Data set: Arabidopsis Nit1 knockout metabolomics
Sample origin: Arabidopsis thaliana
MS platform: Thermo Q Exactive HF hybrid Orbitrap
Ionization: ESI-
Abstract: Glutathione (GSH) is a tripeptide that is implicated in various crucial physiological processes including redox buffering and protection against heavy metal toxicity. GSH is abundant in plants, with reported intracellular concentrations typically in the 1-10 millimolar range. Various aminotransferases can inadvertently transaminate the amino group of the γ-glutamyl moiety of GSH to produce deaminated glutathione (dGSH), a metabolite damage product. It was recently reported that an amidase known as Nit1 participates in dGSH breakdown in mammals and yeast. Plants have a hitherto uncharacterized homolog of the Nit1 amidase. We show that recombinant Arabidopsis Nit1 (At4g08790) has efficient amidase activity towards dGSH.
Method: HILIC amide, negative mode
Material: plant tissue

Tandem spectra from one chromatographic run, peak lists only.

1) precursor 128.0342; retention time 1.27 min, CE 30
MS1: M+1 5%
58.333  18
60.852  16
119.583  18
128.034  999

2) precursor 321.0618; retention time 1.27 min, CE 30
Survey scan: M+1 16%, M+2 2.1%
68.997  69
115.003  75
175.039  74
177.019  74
178.063  38
190.027  39
190.063  54
191.035  164
192.042  208
203.035  68
205.050  193
206.058  127
207.066  144
219.030  147
221.082  361
233.046  41
234.053  193
247.025  66
249.077  213
262.048  111
277.072  999
321.062  790

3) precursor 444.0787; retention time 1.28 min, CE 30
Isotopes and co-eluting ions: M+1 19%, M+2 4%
61.987  999

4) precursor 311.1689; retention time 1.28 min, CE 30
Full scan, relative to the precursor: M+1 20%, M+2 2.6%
183.012  16
184.019  19
214.268  10
311.169  999

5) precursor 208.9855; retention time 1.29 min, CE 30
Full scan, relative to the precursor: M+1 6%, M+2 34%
83.012  121
111.008  522
126.904  999
194.017  105
208.987  612

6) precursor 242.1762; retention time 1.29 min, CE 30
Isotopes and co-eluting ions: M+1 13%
181.159  173
198.186  9
224.165  46
225.150  307
242.176  999

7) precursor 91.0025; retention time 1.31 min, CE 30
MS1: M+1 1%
60.346  724
66.525  720
73.101  948
82.445  907
86.634  999
89.333  881

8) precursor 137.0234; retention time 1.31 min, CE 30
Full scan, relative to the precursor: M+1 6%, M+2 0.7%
93.033  999
137.023  309

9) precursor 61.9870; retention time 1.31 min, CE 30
61.987  999

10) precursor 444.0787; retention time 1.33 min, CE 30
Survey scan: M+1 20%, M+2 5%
61.987  999

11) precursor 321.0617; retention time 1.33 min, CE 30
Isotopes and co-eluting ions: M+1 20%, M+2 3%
68.997  96
138.031  44
175.039  101
177.019  93
178.063  54
190.027  52
190.063  66
191.034  234
192.042  312
203.035  83
205.050  260
206.058  181
207.066  192
219.030  222
221.082  491
233.045  49
234.053  256
247.025  82
249.077  228
262.048  132
277.072  999
321.062  677

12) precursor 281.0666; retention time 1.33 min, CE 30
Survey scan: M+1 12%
83.013  41
161.060  50
163.039  340
164.047  104
177.019  260
178.063  597
179.034  77
190.998  36
192.042  775
193.086  50
194.058  115
206.022  42
207.032  148
207.066  999
209.081  53
222.053  33
224.032  133
225.077  160
237.077  532
251.056  38
253.072  185
281.067  952

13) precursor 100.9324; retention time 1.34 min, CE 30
59.012  11
63.998  8
72.972  10
73.028  36
100.932  999

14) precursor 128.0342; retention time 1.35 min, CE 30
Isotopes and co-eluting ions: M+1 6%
64.109  19
75.421  15
82.028  27
128.034  999

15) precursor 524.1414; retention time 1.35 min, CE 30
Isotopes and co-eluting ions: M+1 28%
115.039  999
142.050  188

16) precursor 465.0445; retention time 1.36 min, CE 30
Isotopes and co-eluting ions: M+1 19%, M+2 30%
82.953  999

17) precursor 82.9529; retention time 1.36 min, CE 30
66.958  70
82.953  999

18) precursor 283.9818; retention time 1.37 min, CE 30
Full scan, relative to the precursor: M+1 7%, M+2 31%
82.953  999

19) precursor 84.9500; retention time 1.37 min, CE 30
52.960  5
68.955  66
84.950  999

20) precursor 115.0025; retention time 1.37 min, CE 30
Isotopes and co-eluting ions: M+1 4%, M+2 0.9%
59.013  113
71.013  450
79.079  73
87.008  426
115.003  999

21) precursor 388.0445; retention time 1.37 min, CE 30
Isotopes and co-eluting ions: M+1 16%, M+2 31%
82.953  999

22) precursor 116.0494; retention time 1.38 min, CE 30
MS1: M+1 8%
59.007  5
72.085  5
73.888  5
116.049  999

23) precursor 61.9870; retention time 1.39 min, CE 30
61.987  999

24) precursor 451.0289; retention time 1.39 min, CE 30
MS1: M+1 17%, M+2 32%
82.953  999

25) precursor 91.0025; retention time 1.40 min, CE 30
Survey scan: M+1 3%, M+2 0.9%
50.457  885
62.563  999

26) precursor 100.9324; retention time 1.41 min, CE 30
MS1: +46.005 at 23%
59.012  19
71.013  15
73.028  75
100.932  999

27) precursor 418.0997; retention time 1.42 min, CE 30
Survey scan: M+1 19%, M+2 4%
61.987  999

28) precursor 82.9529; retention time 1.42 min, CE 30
66.958  66
82.953  999

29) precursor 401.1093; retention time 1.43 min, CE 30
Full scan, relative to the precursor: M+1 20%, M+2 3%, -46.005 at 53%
55.933  25
61.987  41
112.846  23
113.992  23
191.034  35
203.035  136
206.058  121
208.074  162
218.058  389
221.084  45
223.097  126
233.083  56
249.078  34
251.093  999
285.693  29
295.083  242

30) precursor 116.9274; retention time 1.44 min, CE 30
59.013  5
73.028  44
99.925  179
116.927  999

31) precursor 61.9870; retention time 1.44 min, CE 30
61.987  999

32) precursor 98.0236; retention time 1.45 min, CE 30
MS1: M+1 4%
52.224  81
63.494  75
68.064  67
81.408  59
98.024  999

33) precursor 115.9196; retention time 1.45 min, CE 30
89.013  199
99.925  117
115.919  999

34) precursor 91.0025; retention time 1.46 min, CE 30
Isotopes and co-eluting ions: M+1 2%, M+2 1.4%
54.074  999
58.051  670
67.916  728
73.049  732
79.052  874
85.109  766

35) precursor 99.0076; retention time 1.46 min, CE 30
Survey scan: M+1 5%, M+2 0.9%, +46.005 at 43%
71.013  999
76.048  78
99.008  273

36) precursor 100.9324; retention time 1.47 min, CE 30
59.013  8
73.028  25
73.075  7
100.932  999

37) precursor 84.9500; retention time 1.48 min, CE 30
68.955  68
84.950  999

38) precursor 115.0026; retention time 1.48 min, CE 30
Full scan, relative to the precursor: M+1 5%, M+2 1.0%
59.012  36
71.013  999
115.003  60

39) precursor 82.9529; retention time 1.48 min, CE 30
66.958  72
82.953  999

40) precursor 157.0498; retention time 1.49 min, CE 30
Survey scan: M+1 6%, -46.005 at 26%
82.953  52
113.060  999
157.050  132

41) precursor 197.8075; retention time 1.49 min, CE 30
160.841  356
162.838  999
197.808  958

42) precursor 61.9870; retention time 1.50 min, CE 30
61.987  999

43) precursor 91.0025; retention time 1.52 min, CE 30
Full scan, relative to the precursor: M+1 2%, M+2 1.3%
60.484  999
61.180  921
63.339  870
74.213  999

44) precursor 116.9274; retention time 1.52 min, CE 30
59.013  141
73.028  34
99.925  165
116.927  999

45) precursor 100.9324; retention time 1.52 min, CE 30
57.033  14
59.012  11
73.028  36
79.111  6
100.932  999

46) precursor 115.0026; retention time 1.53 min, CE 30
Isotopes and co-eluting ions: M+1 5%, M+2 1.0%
71.013  999
115.003  95

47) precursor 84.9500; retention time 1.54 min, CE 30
52.960  6
68.955  66
84.950  999

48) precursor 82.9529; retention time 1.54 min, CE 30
66.958  75
82.953  999

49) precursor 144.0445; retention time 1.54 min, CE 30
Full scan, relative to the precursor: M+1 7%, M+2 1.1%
144.016  6
144.045  999

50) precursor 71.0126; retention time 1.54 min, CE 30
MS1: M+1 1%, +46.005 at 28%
50.414  19
53.002  23
55.412  22
66.169  19
69.080  20
71.013  999

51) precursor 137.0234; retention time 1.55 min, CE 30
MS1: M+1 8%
93.033  999
137.023  290

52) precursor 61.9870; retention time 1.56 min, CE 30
61.987  999

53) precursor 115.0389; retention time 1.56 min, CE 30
71.013  999

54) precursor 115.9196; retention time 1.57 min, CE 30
64.914  98
72.016  426
89.013  193
107.963  88
115.920  999

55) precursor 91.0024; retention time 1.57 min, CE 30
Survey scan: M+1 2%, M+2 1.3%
55.765  964
61.882  911
65.217  898
67.504  841
76.324  999

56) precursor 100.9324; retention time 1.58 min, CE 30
54.995  7
59.012  15
73.028  15
91.112  7
100.932  999

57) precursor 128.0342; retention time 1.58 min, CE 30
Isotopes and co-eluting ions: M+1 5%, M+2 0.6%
75.962  16
113.085  17
114.107  18
128.034  999

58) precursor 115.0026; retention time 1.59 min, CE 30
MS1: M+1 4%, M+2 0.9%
71.013  999
115.002  74

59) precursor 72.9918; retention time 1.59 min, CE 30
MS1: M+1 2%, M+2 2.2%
52.915  13
72.992  999

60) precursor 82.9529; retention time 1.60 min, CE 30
66.958  74
82.953  999
